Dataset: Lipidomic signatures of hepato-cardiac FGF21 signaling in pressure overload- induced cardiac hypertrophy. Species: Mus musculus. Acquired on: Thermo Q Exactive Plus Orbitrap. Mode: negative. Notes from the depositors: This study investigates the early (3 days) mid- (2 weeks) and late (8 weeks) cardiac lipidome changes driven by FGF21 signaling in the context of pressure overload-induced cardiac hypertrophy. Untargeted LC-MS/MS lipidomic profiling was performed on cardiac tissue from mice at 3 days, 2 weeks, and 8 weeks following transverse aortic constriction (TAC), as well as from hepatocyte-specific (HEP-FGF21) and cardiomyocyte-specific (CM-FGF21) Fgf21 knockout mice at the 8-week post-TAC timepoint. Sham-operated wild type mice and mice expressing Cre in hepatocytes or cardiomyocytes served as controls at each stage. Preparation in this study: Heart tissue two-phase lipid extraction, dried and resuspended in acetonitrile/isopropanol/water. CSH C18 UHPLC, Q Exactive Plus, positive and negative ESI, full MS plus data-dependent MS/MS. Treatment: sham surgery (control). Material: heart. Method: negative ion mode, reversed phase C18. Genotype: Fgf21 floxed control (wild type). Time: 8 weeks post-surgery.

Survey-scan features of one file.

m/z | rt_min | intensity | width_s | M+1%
247.8239 | 1.57 | 8.7e4 | 12 | -
201.8470 | 1.57 | 7.8e4 | 14 | -
219.8781 | 1.59 | 1.8e5 | 21 | -
217.8777 | 1.59 | 9.7e4 | 14 | -
304.8660 | 1.59 | 7.2e4 | 12 | -
384.3129 | 1.60 | 1.3e5 | 6 | 24
240.9113 | 1.60 | 1.0e5 | 13 | -
205.8771 | 1.60 | 6.5e4 | 12 | -
171.8843 | 1.60 | 6.2e4 | 14 | -
156.8937 | 1.62 | 4.6e5 | 15 | -
752.2204 | 1.62 | 4.5e5 | 4 | 33
478.3906 | 1.62 | 4.1e5 | 9 | 30
708.2118 | 1.62 | 2.8e5 | 4 | 38
222.8738 | 1.62 | 2.3e5 | 14 | -
906.3869 | 1.62 | 2.0e5 | 4 | 62
651.3404 | 1.62 | 1.7e5 | 13 | 38
758.2107 | 1.62 | 1.5e5 | 4 | 24
318.9053 | 1.62 | 1.2e5 | 6 | -
226.8697 | 1.62 | 7.5e4 | 11 | -
746.4036 | 1.62 | 7.2e4 | 4 | -
809.3994 | 1.62 | 7.2e4 | 4 | -
391.2534 | 1.63 | 4.3e5 | 4 | 19
195.8544 | 1.63 | 3.7e5 | 14 | -
198.9035 | 1.63 | 2.1e5 | 14 | -
224.8707 | 1.63 | 2.0e5 | 14 | -
706.2150 | 1.63 | 1.9e5 | 4 | 40
335.8568 | 1.63 | 1.7e5 | 13 | -
443.3021 | 1.63 | 1.4e5 | 4 | -
241.8253 | 1.63 | 6.3e4 | 12 | -
197.8514 | 1.64 | 3.9e5 | 14 | 8
336.8565 | 1.64 | 3.6e5 | 14 | -
393.3018 | 1.64 | 2.4e5 | 7 | -
216.8533 | 1.64 | 2.2e5 | 14 | -
449.3280 | 1.64 | 9.8e4 | 8 | -
168.8352 | 1.64 | 8.2e4 | 14 | -
481.3001 | 1.64 | 7.9e4 | 3 | -
526.3908 | 1.64 | 6.9e4 | 3 | -
471.3808 | 1.65 | 3.2e5 | 4 | 27
624.3339 | 1.65 | 2.8e5 | 5 | 48
391.2901 | 1.67 | 6.4e4 | 6 | -
